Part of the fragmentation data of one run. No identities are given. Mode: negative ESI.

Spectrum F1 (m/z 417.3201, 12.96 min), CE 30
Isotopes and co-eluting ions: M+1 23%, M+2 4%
59.0138[82]
80.0393[36]
97.0282[41]
97.0332[42]
104.0212[135]
105.0173[999]
185.2114[37]
311.2955[959]
312.3000[75]
342.7597[45]

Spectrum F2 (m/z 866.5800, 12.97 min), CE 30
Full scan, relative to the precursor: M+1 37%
72.0508[194]
97.0299[73]
125.0971[422]
157.1230[189]
171.1028[807]
187.0976[112]
197.1184[98]
199.1341[204]
201.1133[305]
255.2332[999]

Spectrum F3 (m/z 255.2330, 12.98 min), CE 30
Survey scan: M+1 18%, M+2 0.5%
255.1778[6]
255.2332[999]
255.2757[5]
255.2892[8]

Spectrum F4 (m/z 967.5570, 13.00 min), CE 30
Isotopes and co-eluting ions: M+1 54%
78.9590[227]
152.9959[196]
223.0021[105]
241.0122[497]
259.0224[55]
283.2644[755]
303.2329[487]
419.2569[169]
581.3143[166]
885.5533[999]

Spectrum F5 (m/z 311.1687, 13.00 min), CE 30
311.1717[27]
311.2957[999]

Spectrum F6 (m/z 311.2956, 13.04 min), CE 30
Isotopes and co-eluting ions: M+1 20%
97.0298[16]
311.2957[999]

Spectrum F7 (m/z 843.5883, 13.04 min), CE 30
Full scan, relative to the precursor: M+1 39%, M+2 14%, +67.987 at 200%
59.0138[945]
78.9592[38]
141.0171[999]
168.0434[47]
687.5460[77]

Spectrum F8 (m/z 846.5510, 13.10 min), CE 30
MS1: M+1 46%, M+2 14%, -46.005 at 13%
59.0138[991]
61.9883[63]
141.0170[999]
227.2022[32]
255.2333[33]

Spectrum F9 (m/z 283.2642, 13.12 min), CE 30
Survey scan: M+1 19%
97.0318[10]
283.2645[999]

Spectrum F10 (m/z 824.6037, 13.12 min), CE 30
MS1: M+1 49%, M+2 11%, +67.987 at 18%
59.0137[129]
78.9592[128]
121.0294[117]
168.0433[62]
227.2019[999]
227.2244[48]
255.2330[442]
283.2647[88]
688.5483[59]
750.5685[366]

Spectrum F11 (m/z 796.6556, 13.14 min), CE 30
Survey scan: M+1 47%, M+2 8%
59.0139[35]
78.9591[672]
97.0287[36]
168.0433[636]
722.6176[999]

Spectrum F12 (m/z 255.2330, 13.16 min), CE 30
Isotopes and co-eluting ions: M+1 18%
97.0327[9]
255.2332[999]

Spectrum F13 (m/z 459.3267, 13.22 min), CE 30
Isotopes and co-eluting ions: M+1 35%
51.0361[10]
51.0387[51]
70.0990[7]
94.0508[5]
97.0289[12]
325.2178[7]
396.6978[7]
459.3271[999]

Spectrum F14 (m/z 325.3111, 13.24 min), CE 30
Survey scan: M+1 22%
59.0137[10]
97.0320[7]
111.0398[5]
183.0125[21]
325.3113[999]

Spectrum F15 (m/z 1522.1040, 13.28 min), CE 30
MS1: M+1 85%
152.9959[101]
227.2018[160]
253.2174[895]
255.2331[430]
281.2487[312]
283.2642[160]
284.2676[85]
702.5164[89]
716.5247[999]
789.5496[87]

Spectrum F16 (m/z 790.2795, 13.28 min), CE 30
59.0137[228]
78.9593[33]
168.0433[37]
227.2019[147]
253.2175[999]
255.2331[469]
281.2487[288]
284.2664[32]
716.5249[335]

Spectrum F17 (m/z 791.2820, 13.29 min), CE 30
59.0138[391]
227.2020[140]
228.2053[62]
253.2175[999]
254.2209[581]
255.2333[479]
256.2367[250]
281.2489[259]
282.2522[162]
717.5280[488]

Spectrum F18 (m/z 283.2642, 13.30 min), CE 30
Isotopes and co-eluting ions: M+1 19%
97.0332[7]
283.2644[999]

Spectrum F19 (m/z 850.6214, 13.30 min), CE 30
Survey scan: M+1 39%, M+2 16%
59.0138[96]
78.9591[152]
97.0281[182]
202.1222[89]
227.2023[373]
253.2175[999]
255.2329[328]
281.2487[303]
283.2639[66]
776.5849[493]

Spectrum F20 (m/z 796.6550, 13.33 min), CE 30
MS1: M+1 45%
59.0138[65]
61.9883[42]
78.0361[32]
78.9591[648]
97.0260[47]
97.0328[136]
168.0434[659]
405.2790[56]
599.9553[35]
722.6177[999]

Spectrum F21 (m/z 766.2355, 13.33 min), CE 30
59.0137[175]
227.2016[515]
228.2044[359]
253.2175[999]
255.2331[939]
256.2369[426]
257.2386[115]
281.2484[205]
692.5091[313]
716.5292[319]

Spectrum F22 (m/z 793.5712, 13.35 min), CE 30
59.0137[137]
61.9883[999]
253.2174[288]
254.2206[300]
255.2236[147]
256.2372[130]
257.2392[82]
281.2486[68]
282.2525[75]
719.5358[136]

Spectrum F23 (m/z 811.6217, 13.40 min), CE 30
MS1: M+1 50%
59.0138[129]
78.9591[37]
152.9959[38]
241.2176[364]
288.2927[999]
737.5846[255]

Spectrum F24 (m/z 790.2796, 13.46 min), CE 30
59.0137[521]
78.9592[48]
227.2017[84]
253.2174[999]
255.2331[412]
281.2485[158]
283.2640[30]
284.2666[31]
716.5255[319]

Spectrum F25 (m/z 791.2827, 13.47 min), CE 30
59.0138[619]
78.9590[52]
227.2016[100]
253.2175[999]
254.2209[592]
255.2332[447]
256.2365[271]
281.2485[167]
282.2519[103]
717.5283[446]

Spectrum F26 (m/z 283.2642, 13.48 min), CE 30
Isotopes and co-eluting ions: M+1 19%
97.0312[11]
283.2644[999]

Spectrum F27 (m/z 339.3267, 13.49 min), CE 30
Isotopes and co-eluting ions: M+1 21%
339.2003[125]
339.2393[7]
339.2950[18]
339.3269[999]
339.4113[6]

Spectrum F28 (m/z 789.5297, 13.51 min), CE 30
78.9591[999]
152.9960[635]
168.0432[598]
281.2486[746]
282.2519[492]
283.2653[892]
284.2689[652]
327.2332[247]
702.5175[522]
715.5769[969]

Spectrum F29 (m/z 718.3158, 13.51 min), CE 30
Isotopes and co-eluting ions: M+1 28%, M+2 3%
59.0137[999]
253.2169[38]
254.2214[54]
255.2326[113]
281.2493[35]
312.2904[47]

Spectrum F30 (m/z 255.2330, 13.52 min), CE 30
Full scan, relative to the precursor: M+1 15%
97.0280[10]
255.2331[999]

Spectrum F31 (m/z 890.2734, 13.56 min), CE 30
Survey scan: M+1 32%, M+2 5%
78.9591[418]
152.9961[391]
241.0124[870]
281.2487[999]
283.2656[828]
284.2631[824]
307.2643[910]
308.2682[591]
327.2348[373]
816.5576[288]

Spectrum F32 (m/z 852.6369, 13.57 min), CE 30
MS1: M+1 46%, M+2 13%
121.0297[32]
227.2016[49]
255.2332[999]
778.5992[302]

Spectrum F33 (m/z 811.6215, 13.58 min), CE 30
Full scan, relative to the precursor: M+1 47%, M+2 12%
59.0138[115]
168.0428[32]
241.2176[367]
288.2926[999]
737.5844[252]

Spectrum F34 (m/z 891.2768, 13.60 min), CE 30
78.9592[342]
152.9961[309]
223.0011[141]
241.0121[688]
281.2499[246]
283.2647[999]
285.2648[122]
309.2800[854]
311.2943[184]
581.3091[123]

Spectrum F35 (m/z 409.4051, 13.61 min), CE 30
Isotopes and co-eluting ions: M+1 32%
72.8060[13]
409.4054[999]

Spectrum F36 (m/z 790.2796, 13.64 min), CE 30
59.0137[944]
78.9591[383]
168.0434[330]
227.2009[143]
253.2175[999]
255.2332[527]
281.2486[904]
284.2694[108]
329.2489[786]
716.5688[399]

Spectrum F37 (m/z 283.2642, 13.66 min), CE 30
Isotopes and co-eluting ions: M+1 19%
97.0290[15]
283.2644[999]

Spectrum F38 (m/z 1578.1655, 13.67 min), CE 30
168.0433[32]
253.2175[71]
255.2331[424]
281.2487[990]
480.3098[40]
744.5558[999]
818.5925[30]

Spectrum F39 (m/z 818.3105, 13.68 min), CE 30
59.0137[472]
253.2177[75]
255.2331[420]
281.2487[999]
283.2645[30]
744.5560[320]

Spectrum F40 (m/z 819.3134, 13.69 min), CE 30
59.0137[999]
60.0171[61]
97.0297[36]
253.2178[93]
254.2208[50]
255.2332[406]
256.2364[220]
281.2486[869]
282.2521[592]
745.5590[447]

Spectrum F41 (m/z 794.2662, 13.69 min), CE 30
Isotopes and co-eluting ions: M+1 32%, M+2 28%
59.0137[116]
168.0434[56]
227.2022[65]
255.2332[999]
256.2364[644]
257.2396[240]
281.2487[502]
305.2494[63]
720.5490[304]
744.5555[115]

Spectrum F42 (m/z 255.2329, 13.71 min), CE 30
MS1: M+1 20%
97.0306[10]
255.2332[999]

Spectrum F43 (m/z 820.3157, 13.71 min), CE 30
59.0138[999]
60.0171[133]
253.2176[75]
255.2332[324]
256.2366[290]
257.2390[101]
281.2487[671]
282.2522[673]
283.2554[242]
746.5623[387]

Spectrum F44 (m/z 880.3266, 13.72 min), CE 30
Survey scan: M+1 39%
121.0296[999]
281.2482[37]

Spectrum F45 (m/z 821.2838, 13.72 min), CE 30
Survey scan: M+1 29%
59.0137[205]
60.0171[45]
61.0180[35]
61.9883[999]
255.2337[58]
256.2368[63]
281.2488[119]
282.2521[164]
283.2552[74]
747.5659[83]

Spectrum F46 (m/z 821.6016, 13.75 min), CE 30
59.0138[211]
60.0172[45]
61.0181[51]
61.9883[999]
255.2334[59]
256.2366[63]
281.2487[137]
282.2521[164]
283.2556[70]
747.5652[65]

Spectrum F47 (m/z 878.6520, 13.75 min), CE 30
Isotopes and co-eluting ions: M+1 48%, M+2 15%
78.9591[54]
253.2171[104]
255.2332[770]
281.2488[999]
540.3673[33]
804.6144[537]

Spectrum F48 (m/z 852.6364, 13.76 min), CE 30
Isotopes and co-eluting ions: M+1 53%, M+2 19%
78.9592[31]
97.0316[34]
227.2016[63]
255.2332[999]
303.2331[144]
329.2495[67]
540.3676[31]
778.5943[356]

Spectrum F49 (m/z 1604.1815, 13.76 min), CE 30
253.2174[60]
255.2331[178]
256.2368[38]
281.2487[999]
282.2520[263]
744.5560[255]
745.5592[217]
770.5732[271]
771.5764[250]

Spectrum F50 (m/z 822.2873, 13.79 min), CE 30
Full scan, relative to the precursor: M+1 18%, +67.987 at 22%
59.0138[54]
61.9883[999]
97.0273[34]
281.2486[106]
282.2518[63]
283.2569[42]

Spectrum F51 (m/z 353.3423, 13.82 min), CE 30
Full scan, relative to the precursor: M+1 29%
97.0281[12]
353.3426[999]

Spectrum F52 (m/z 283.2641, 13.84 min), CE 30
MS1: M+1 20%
97.0314[13]
283.2643[999]

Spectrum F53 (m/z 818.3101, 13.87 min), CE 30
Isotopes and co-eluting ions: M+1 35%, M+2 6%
59.0137[999]
253.2170[33]
255.2332[118]
281.2488[261]
312.2905[39]
744.5561[59]

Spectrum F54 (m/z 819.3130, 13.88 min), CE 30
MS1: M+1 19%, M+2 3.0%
59.0137[999]
60.0171[78]
253.2174[30]
255.2327[105]
256.2358[58]
281.2489[192]
282.2519[119]
313.2942[35]
745.5606[70]

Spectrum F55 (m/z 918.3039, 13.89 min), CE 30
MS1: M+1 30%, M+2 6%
78.9592[93]
97.0294[85]
212.2567[66]
277.9160[69]
309.2799[155]
312.2908[999]
312.3240[91]
327.2338[121]
365.3438[118]
752.5676[68]

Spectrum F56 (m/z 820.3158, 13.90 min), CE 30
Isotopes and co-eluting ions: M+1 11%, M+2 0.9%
59.0137[999]
60.0171[137]
61.0180[88]
253.2176[40]
255.2336[99]
256.2365[79]
281.2487[259]
282.2521[185]
283.2549[88]
746.5619[130]

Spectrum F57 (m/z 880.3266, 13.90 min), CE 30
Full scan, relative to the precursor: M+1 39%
121.0296[999]

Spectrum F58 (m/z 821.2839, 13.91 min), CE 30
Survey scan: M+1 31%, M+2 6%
59.0138[144]
61.9883[999]
97.0293[51]
281.2491[74]
282.2529[54]
747.5659[38]

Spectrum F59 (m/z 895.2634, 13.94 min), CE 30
97.0263[400]
97.0331[704]
281.2489[258]
283.2649[692]
284.2685[275]
303.2313[365]
309.2801[278]
329.2490[482]
330.2519[468]
821.5955[999]

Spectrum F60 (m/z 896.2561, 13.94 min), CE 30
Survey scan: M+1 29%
97.0255[370]
97.0324[999]
281.2499[228]
330.2536[194]
485.2457[185]
533.8676[192]
597.5188[208]
675.6116[190]
752.2571[189]
822.5939[380]

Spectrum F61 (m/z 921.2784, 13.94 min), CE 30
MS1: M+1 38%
97.0318[999]
121.0299[504]
201.8405[434]
268.1059[466]
281.2491[443]
283.9626[468]
511.1609[509]
831.8181[576]

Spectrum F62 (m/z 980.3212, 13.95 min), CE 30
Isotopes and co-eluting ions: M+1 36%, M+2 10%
97.0313[41]
121.0296[999]

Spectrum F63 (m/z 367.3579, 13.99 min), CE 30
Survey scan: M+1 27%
97.0295[6]
367.3582[999]

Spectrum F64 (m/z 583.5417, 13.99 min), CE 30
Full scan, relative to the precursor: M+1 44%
59.0137[999]
97.0317[50]
210.2227[31]

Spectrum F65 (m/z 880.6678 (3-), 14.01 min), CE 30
255.2331[937]
283.2645[126]
550.3870[35]
568.3988[67]
806.6296[999]

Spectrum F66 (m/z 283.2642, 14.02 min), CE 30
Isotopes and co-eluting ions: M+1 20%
97.0272[8]
283.2644[999]

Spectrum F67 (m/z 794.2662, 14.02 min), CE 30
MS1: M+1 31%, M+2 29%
78.9593[216]
97.0311[681]
255.2344[256]
281.2490[288]
283.2643[662]
284.2686[822]
285.2705[227]
329.2485[646]
330.2522[999]
331.2557[375]

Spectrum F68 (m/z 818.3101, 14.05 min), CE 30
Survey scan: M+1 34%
59.0137[999]
255.2333[76]
281.2488[170]
312.2917[44]
744.5518[47]

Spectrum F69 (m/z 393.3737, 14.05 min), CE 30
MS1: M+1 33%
97.0326[13]
393.3739[999]

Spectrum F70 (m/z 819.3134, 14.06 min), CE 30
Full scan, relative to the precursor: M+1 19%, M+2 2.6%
59.0137[999]
60.0171[68]
97.0294[50]
255.2332[70]
256.2367[43]
281.2482[142]
282.2524[115]
745.5547[80]

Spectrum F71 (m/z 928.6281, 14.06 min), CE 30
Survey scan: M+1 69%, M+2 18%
97.0299[62]
141.0170[999]
281.2483[36]

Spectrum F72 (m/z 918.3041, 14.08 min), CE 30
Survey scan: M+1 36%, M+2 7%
70.9985[60]
82.9217[58]
83.8709[78]
97.0311[394]
312.2911[999]
377.7122[71]
499.4820[67]
719.9301[70]
755.0872[81]

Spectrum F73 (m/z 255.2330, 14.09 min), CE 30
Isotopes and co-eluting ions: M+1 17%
97.0298[13]
255.2332[999]

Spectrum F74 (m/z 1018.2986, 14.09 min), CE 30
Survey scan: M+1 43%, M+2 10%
84.9316[118]
97.0301[187]
265.0850[110]
312.2907[999]
489.2146[129]
502.6809[115]
526.8964[138]
540.0104[120]
682.0788[120]
769.5756[123]

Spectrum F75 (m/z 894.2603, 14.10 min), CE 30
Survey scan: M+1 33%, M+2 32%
97.0304[999]
121.0293[188]
283.2648[471]
303.2314[267]
309.2800[247]
329.2492[549]
367.3578[460]
407.1681[284]
807.6003[208]
820.5884[433]

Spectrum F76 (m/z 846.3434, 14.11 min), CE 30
59.0138[139]
255.2331[92]
281.2487[999]
283.2644[380]
309.2801[145]
772.5892[359]

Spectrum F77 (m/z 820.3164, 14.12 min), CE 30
59.0137[277]
168.0430[30]
255.2332[999]
281.2495[38]
282.2515[32]
283.2644[360]
746.5711[276]

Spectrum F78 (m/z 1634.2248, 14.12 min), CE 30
168.0436[37]
255.2333[99]
281.2487[999]
283.2644[317]
309.2798[181]
508.3422[37]
772.5889[983]

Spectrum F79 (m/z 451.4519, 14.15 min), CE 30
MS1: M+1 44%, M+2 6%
52.9009[6]
97.0324[9]
134.0326[5]
232.9781[6]
451.4523[999]

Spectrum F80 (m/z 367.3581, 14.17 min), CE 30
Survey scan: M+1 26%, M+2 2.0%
97.0272[6]
367.3582[999]

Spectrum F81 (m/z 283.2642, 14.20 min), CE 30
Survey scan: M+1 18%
97.0320[10]
283.2644[999]

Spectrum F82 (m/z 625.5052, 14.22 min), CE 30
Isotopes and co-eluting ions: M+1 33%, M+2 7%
59.0137[999]
97.0283[193]
129.8892[103]
184.9552[103]
205.1721[100]
308.2968[185]
565.5435[144]

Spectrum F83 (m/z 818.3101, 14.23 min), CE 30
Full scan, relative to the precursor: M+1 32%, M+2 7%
59.0137[999]
97.0316[36]
253.2167[36]
255.2331[122]
281.2486[369]
295.2643[33]
312.2911[44]
744.5590[95]

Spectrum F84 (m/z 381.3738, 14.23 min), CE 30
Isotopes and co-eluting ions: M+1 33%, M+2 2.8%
97.0293[7]
381.3742[999]

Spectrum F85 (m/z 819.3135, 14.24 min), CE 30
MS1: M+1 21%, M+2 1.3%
59.0137[999]
60.0171[63]
78.9591[33]
97.0297[47]
255.2331[139]
256.2363[62]
281.2487[309]
282.2522[192]
313.2945[33]
745.5615[125]

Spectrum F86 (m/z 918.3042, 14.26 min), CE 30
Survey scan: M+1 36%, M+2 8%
97.0300[470]
152.9959[105]
181.9931[79]
312.2912[999]
367.3585[269]
503.3500[123]
623.2379[85]
637.2683[95]
690.7417[89]
861.5687[91]

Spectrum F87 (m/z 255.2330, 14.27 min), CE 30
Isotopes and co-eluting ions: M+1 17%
97.0332[6]
255.2331[999]

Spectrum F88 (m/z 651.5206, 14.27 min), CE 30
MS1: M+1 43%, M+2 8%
59.0138[999]
97.0312[35]
337.3313[50]
591.5522[89]

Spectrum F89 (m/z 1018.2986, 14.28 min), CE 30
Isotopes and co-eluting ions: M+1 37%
97.0241[146]
97.0295[996]
113.1349[145]
209.1888[141]
251.1927[129]
312.2907[999]
459.1845[137]
519.1419[141]
752.8499[141]
808.6492[147]

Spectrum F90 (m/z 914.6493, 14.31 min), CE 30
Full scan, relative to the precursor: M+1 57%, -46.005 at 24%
97.0273[75]
97.0342[39]
141.0170[999]
202.2261[30]
281.2496[46]

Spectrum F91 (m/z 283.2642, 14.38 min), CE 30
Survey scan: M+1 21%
97.0303[14]
283.2643[999]

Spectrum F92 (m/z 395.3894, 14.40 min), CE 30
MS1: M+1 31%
395.3897[999]

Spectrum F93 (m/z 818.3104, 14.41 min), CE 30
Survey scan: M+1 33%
59.0137[999]
97.0294[31]
253.2183[31]
255.2333[151]
281.2487[383]
312.2903[57]
744.5550[89]

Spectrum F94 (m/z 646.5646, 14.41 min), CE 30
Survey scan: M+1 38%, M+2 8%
59.0137[999]
97.0310[136]
200.8898[48]
204.8133[34]
231.1299[32]

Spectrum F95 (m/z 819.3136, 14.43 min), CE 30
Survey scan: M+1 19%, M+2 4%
59.0137[999]
60.0171[60]
97.0317[71]
253.2169[43]
255.2331[134]
256.2366[69]
281.2488[339]
282.2521[239]
745.5558[130]

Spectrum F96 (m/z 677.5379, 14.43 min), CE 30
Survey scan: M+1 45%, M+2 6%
59.0137[999]
97.0321[38]
452.7830[42]
663.0538[35]

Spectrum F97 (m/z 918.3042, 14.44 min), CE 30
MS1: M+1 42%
71.9856[190]
97.0274[364]
97.0335[372]
152.9947[253]
189.8672[232]
275.9871[177]
312.2904[999]
367.3584[206]
411.8658[188]
632.0187[226]

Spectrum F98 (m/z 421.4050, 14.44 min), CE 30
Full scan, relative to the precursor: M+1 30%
80.9650[11]
97.0298[13]
122.0561[6]
194.9588[6]
339.1997[13]
343.0945[7]
355.4127[7]
421.4052[999]

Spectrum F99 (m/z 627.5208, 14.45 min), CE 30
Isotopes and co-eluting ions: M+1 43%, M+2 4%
59.0138[999]
59.9838[83]
61.9885[116]
82.0886[94]
97.0322[147]
149.0753[93]
217.2576[88]
261.3299[80]
460.7624[106]

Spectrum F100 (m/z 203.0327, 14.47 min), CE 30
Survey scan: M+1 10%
121.0296[999]

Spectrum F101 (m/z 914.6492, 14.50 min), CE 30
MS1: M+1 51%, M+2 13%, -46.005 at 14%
97.0327[113]
141.0170[999]
201.1139[37]
221.9144[31]
281.2482[62]
409.9309[31]

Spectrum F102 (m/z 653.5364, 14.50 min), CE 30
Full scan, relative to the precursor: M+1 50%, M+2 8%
59.0137[999]
336.3267[35]
337.3291[45]
593.5695[117]

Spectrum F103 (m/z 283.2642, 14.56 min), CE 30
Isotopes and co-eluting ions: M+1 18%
97.0306[12]
283.2644[999]

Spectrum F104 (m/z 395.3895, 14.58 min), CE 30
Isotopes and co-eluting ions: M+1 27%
97.0325[10]
395.3897[999]

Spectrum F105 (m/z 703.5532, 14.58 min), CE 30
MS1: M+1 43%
59.0137[999]
281.2485[39]

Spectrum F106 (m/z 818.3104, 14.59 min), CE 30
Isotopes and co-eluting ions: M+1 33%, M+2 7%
59.0137[999]
97.0311[36]
253.2177[36]
255.2332[145]
281.2487[387]
312.2917[50]
744.5539[117]

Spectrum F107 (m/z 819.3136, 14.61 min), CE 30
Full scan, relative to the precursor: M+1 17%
59.0137[999]
60.0171[96]
97.0288[55]
253.2166[36]
255.2333[164]
256.2370[97]
281.2487[341]
282.2520[265]
745.5593[148]

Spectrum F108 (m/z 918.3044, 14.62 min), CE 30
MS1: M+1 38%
97.0268[999]
97.0339[685]
124.9693[258]
141.0168[261]
152.9956[287]
202.2530[479]
312.2900[798]
367.3599[321]
755.2405[272]

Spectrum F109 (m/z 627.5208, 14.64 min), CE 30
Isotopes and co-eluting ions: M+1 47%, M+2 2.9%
59.0137[999]
59.9317[51]
61.9883[107]
82.1132[50]
97.0268[96]
97.0337[153]
242.7815[55]
281.7672[61]
353.9167[47]
387.7357[58]

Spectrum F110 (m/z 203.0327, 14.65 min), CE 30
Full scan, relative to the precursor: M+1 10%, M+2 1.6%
121.0296[999]

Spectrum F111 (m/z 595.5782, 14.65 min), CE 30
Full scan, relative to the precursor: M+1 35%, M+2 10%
59.0137[999]

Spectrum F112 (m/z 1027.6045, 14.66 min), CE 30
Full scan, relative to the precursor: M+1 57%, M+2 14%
97.0308[83]
123.0064[37]
281.2500[39]
284.2596[990]
312.2910[999]

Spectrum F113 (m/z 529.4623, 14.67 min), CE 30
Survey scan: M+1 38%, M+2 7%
72.9097[8]
89.0599[9]
89.0889[8]
97.0314[17]
267.2699[29]
529.4625[999]

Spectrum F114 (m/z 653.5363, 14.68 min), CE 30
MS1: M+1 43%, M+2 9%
59.0137[999]

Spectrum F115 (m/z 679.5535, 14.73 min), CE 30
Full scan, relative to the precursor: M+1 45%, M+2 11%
59.0137[999]
97.0316[41]

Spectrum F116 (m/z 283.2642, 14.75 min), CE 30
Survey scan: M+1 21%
97.0325[9]
283.2643[999]

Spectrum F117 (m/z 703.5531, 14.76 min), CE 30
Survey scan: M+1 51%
59.0137[999]
97.0328[32]

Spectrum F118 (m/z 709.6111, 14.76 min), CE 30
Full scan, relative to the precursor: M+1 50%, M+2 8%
61.9883[999]
97.0297[47]

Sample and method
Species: Mus musculus
Acquired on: Thermo Q Exactive Plus Orbitrap
Preparation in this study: Cell pellets extracted with methyl-tert-butyl ether in HCl/methanol with SPLASH lipid standards; organic phase dried. Reversed-phase C18 LC (Vanquish Horizon), Q Exactive Plus, positive and negative modes, ddMS2.
Sample: method: negative ionization, reversed phase lipidomics; time: 48 hours after transfection; material: Neuro2A cells; strain: N2A Piezo1 knockout cell line; chromatography: Reversed phase; Agilent InfinityLab Poroshell 120 EC-C18 (100 x 3mm,2.7um)
Title: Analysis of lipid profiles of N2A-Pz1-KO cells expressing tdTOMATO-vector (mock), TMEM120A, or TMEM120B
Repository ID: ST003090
